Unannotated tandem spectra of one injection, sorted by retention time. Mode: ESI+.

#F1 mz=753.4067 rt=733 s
158.9629 = 33, 212.2532 = 34, 226.9537 = 31, 258.9527 = 41
362.9300 = 58, 398.2030 = 35, 489.8096 = 42, 495.2515 = 42
564.4584 = 38, 575.3533 = 34, 583.8859 = 32, 653.3206 = 79
685.4351 = 999, 686.1982 = 38, 686.4374 = 387, 687.4429 = 142
687.5909 = 37, 688.4448 = 44, 689.4240 = 45, 693.3516 = 30
694.3295 = 33, 703.5060 = 40, 709.3802 = 197, 710.3810 = 163
710.4680 = 33, 711.3839 = 123, 712.3260 = 38, 712.3793 = 118
713.3743 = 52, 713.3920 = 33, 747.1230 = 42, 751.3834 = 39
751.5296 = 64, 753.4144 = 164

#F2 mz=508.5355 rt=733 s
158.9778 = 561, 170.9680 = 494, 184.8902 = 393, 226.9469 = 999
245.0831 = 539, 256.2613 = 864, 284.2989 = 853, 284.3325 = 516
302.1697 = 573, 326.3376 = 472, 352.7870 = 674, 372.1639 = 494
469.7867 = 438, 471.1034 = 460, 505.5168 = 494, 506.4135 = 472
506.5517 = 617

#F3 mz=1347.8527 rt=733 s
226.9485 = 58, 634.8713 = 42, 663.4678 = 35, 670.4760 = 33
685.4343 = 999, 686.4394 = 440, 687.4379 = 168, 688.4579 = 45
1178.7980 = 33

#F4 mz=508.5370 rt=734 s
130.1579 = 564, 190.8784 = 580, 252.8811 = 628, 256.2621 = 741
268.2967 = 531, 282.3259 = 580, 284.2916 = 805, 285.2920 = 548
371.1675 = 805, 412.9088 = 677, 439.1499 = 660, 479.5087 = 596
492.5508 = 999, 505.4176 = 435, 506.4548 = 387, 506.5552 = 435

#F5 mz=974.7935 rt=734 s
158.9640 = 254, 226.9533 = 999, 227.9543 = 134, 243.9472 = 118
294.9398 = 242, 309.1245 = 111, 309.1487 = 156, 313.2322 = 106
317.1467 = 116, 317.2053 = 111, 324.2485 = 95, 362.9288 = 714
376.2492 = 100, 430.9112 = 213, 444.3186 = 100, 467.5292 = 122
498.8923 = 125, 533.4832 = 102, 566.8873 = 140, 578.2802 = 147
580.3151 = 100, 618.4989 = 97, 634.8732 = 184, 685.4203 = 177
692.3770 = 138, 695.3792 = 97, 702.8605 = 247, 770.8506 = 276
802.6687 = 95, 838.8391 = 199, 857.6038 = 140, 859.6217 = 118
906.8094 = 165, 907.8427 = 116, 970.6745 = 116, 971.6702 = 184

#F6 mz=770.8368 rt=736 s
90.9782 = 79, 108.0800 = 310, 109.9842 = 65, 113.1058 = 60
122.0960 = 72, 158.9647 = 258, 226.9508 = 999, 227.9550 = 65
228.9460 = 97, 293.1738 = 75, 294.9386 = 132, 298.9531 = 89
305.2386 = 68, 311.9234 = 63, 351.2215 = 65, 362.9303 = 204
421.3135 = 79, 430.9123 = 361, 431.9138 = 104, 448.9947 = 67
473.2820 = 67, 498.9029 = 500, 515.2413 = 89, 532.3466 = 94
566.8874 = 407, 567.8889 = 68, 568.8718 = 58, 634.8680 = 269
663.4581 = 86, 664.4633 = 65, 701.4029 = 53, 702.8558 = 80
766.4155 = 67, 766.7241 = 60, 768.7294 = 77, 768.8560 = 60

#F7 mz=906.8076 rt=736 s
158.9636 = 196, 174.1284 = 117, 226.9520 = 999, 249.1427 = 140
294.9362 = 177, 362.9293 = 159, 430.9104 = 134, 460.2103 = 126
498.9012 = 165, 504.2275 = 140, 520.2405 = 235, 521.2565 = 200
537.2599 = 157, 538.2604 = 202, 539.2590 = 212, 565.2439 = 169
566.2453 = 198, 566.8935 = 130, 575.2659 = 136, 606.2808 = 165
607.2729 = 142, 625.2607 = 152, 626.2827 = 155, 634.8732 = 235
635.2686 = 132, 702.8555 = 272, 702.9237 = 150, 703.8804 = 161
770.8527 = 239, 772.8593 = 119, 838.8227 = 183, 885.5495 = 200
887.5847 = 198, 902.5903 = 122, 903.5555 = 642, 904.5647 = 702

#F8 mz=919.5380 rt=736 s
226.9492 = 418, 227.9652 = 106, 234.1368 = 100, 242.9373 = 94
260.2315 = 108, 261.1055 = 92, 294.9407 = 112, 313.1514 = 94
336.9272 = 92, 430.9148 = 194, 476.2560 = 106, 478.7361 = 98
503.2407 = 133, 531.2477 = 114, 532.2366 = 196, 541.2603 = 104
559.2327 = 110, 563.2188 = 100, 583.8978 = 106, 591.2546 = 536
591.3690 = 112, 592.2604 = 196, 593.2612 = 124, 617.2848 = 92
637.2750 = 116, 659.2744 = 90, 660.2935 = 171, 677.2946 = 255
677.3410 = 108, 678.2991 = 141, 702.8973 = 98, 855.8651 = 135
901.5487 = 135, 917.5709 = 118, 917.6714 = 94, 919.5516 = 999

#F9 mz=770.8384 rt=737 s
156.9883 = 47, 158.9606 = 130, 160.9659 = 45, 221.0848 = 47
226.9497 = 999, 227.9604 = 53, 228.9603 = 46, 230.9828 = 52
238.0540 = 48, 294.9420 = 77, 299.8617 = 62, 311.9229 = 48
322.2359 = 45, 362.9252 = 208, 365.0321 = 52, 404.1411 = 52
417.0116 = 48, 430.9101 = 370, 432.9080 = 46, 472.9089 = 46
498.2703 = 47, 498.8943 = 241, 498.9503 = 48, 503.0443 = 46
516.2213 = 58, 520.5865 = 43, 566.8885 = 241, 567.9003 = 53
569.8928 = 46, 611.8857 = 51, 634.8658 = 124, 636.9659 = 52
702.8685 = 104, 750.6002 = 45, 766.5299 = 48, 768.7412 = 49

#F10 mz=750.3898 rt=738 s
135.0526 = 95, 158.9621 = 147, 226.9511 = 551, 234.1821 = 74
249.0426 = 93, 302.2134 = 82, 303.0409 = 80, 308.2010 = 90
320.8690 = 84, 390.9939 = 82, 411.8599 = 76, 460.8418 = 82
493.1919 = 90, 494.5606 = 175, 521.2269 = 105, 540.3522 = 88
548.3672 = 88, 566.8800 = 114, 616.5027 = 107, 616.5471 = 84
631.4324 = 90, 655.0301 = 78, 685.4323 = 492, 686.4307 = 78
693.3531 = 194, 695.3495 = 76, 702.8538 = 99, 709.3731 = 999
710.3743 = 549, 711.3776 = 549, 711.4522 = 133, 712.3799 = 326
746.8254 = 93, 747.8583 = 114, 748.4822 = 99, 748.6384 = 80

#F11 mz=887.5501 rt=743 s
200.9529 = 99, 223.0986 = 88, 226.9511 = 564, 227.9592 = 84
294.9395 = 102, 362.9230 = 158, 430.9058 = 164, 456.8297 = 84
475.2140 = 106, 494.5671 = 131, 500.1777 = 83, 504.2723 = 120
514.2343 = 83, 515.2347 = 137, 531.2357 = 286, 532.2372 = 176
548.2405 = 110, 549.2384 = 140, 550.2551 = 117, 559.2352 = 325
560.2324 = 149, 576.2554 = 108, 583.8870 = 86, 591.2553 = 999
592.2574 = 534, 593.2656 = 97, 605.3646 = 81, 608.2581 = 221
609.2612 = 503, 610.2756 = 212, 611.2809 = 119, 823.5573 = 106
869.5535 = 149, 870.5537 = 187, 884.5454 = 117, 885.5511 = 189

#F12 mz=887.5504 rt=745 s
226.9497 = 154, 235.1026 = 67, 320.8650 = 69, 396.2413 = 66
459.2152 = 93, 473.2417 = 65, 484.2155 = 82, 485.2497 = 79
503.2352 = 132, 515.2327 = 109, 531.2313 = 446, 532.2369 = 207
547.2584 = 70, 548.2310 = 105, 549.2534 = 527, 550.2524 = 235
551.2487 = 135, 559.2324 = 270, 560.2271 = 156, 561.2397 = 93
575.2573 = 92, 589.2058 = 76, 590.2438 = 108, 591.1786 = 77
591.2550 = 819, 592.2543 = 609, 593.2585 = 179, 608.2544 = 121
609.2662 = 436, 610.2747 = 270, 611.2708 = 89, 657.0378 = 66
863.4722 = 62, 869.5429 = 96, 885.5687 = 132, 887.5613 = 999

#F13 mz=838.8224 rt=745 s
158.9615 = 212, 226.9500 = 999, 227.9506 = 71, 252.8795 = 69
270.9733 = 71, 294.9292 = 111, 295.0830 = 74, 305.1751 = 91
320.8722 = 91, 362.9245 = 310, 363.9373 = 84, 368.9780 = 67
377.2397 = 67, 422.8620 = 69, 430.9102 = 429, 430.9592 = 72
431.9116 = 80, 433.9268 = 91, 458.2685 = 76, 464.9006 = 67
466.5242 = 76, 468.8313 = 87, 498.8977 = 139, 503.4188 = 65
527.2051 = 67, 557.5068 = 85, 566.8835 = 245, 567.9884 = 89
608.8463 = 69, 621.0023 = 80, 634.8717 = 204, 634.9374 = 69
702.8630 = 260, 703.8639 = 165, 770.8356 = 69, 786.0262 = 91

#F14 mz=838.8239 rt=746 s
158.9635 = 214, 176.1459 = 60, 226.7796 = 70, 226.9506 = 999
243.9464 = 74, 291.1140 = 68, 291.1888 = 60, 295.9311 = 107
305.1759 = 62, 329.2409 = 63, 329.9094 = 74, 334.2035 = 72
362.9241 = 356, 430.9105 = 279, 431.9048 = 60, 431.9307 = 119
498.9037 = 102, 559.2482 = 77, 564.8052 = 67, 566.8870 = 419
567.8893 = 67, 622.7558 = 65, 634.8701 = 155, 635.8881 = 74
643.0946 = 87, 665.3918 = 62, 685.4402 = 63, 702.8604 = 192
703.8691 = 95, 713.6123 = 62, 760.8930 = 94, 770.8409 = 115
771.0339 = 77, 771.8660 = 67, 836.2164 = 77, 838.8141 = 84

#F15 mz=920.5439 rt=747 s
158.9648 = 162, 176.9578 = 188, 195.0609 = 188, 226.9498 = 739
430.9183 = 231, 440.4155 = 155, 446.8378 = 188, 447.8979 = 198
509.1853 = 166, 511.2697 = 166, 527.2025 = 476, 527.2794 = 238
528.2056 = 151, 537.2236 = 220, 538.2319 = 234, 539.2419 = 364
541.2073 = 353, 542.2230 = 999, 555.2296 = 245, 560.3549 = 162
566.8862 = 256, 569.2411 = 296, 577.2292 = 155, 591.2572 = 270
597.2563 = 321, 627.2601 = 411, 628.2552 = 317, 629.2576 = 188
634.8627 = 256, 650.8554 = 270, 657.2611 = 371, 855.5502 = 170
866.5294 = 191, 905.8635 = 166, 907.5307 = 516, 908.5295 = 195

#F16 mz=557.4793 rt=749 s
149.0258 = 247, 226.9502 = 230, 230.9272 = 275, 255.9294 = 208
270.3012 = 292, 273.1490 = 208, 279.1921 = 999, 280.1926 = 151
294.9386 = 208, 352.8929 = 387, 354.8877 = 224, 365.0653 = 213
430.9179 = 157, 475.9385 = 230, 492.9659 = 292, 516.5067 = 460
554.6067 = 213, 554.8695 = 185, 555.3380 = 219, 555.5937 = 191
555.8447 = 241, 555.8916 = 236

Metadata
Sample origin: Cyanobacteria
MS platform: maXis
Preparation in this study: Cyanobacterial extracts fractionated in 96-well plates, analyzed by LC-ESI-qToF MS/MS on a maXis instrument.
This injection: method: LC-ESI-qToF MS/MS, maXis
Title: Cyanobacteria
Repository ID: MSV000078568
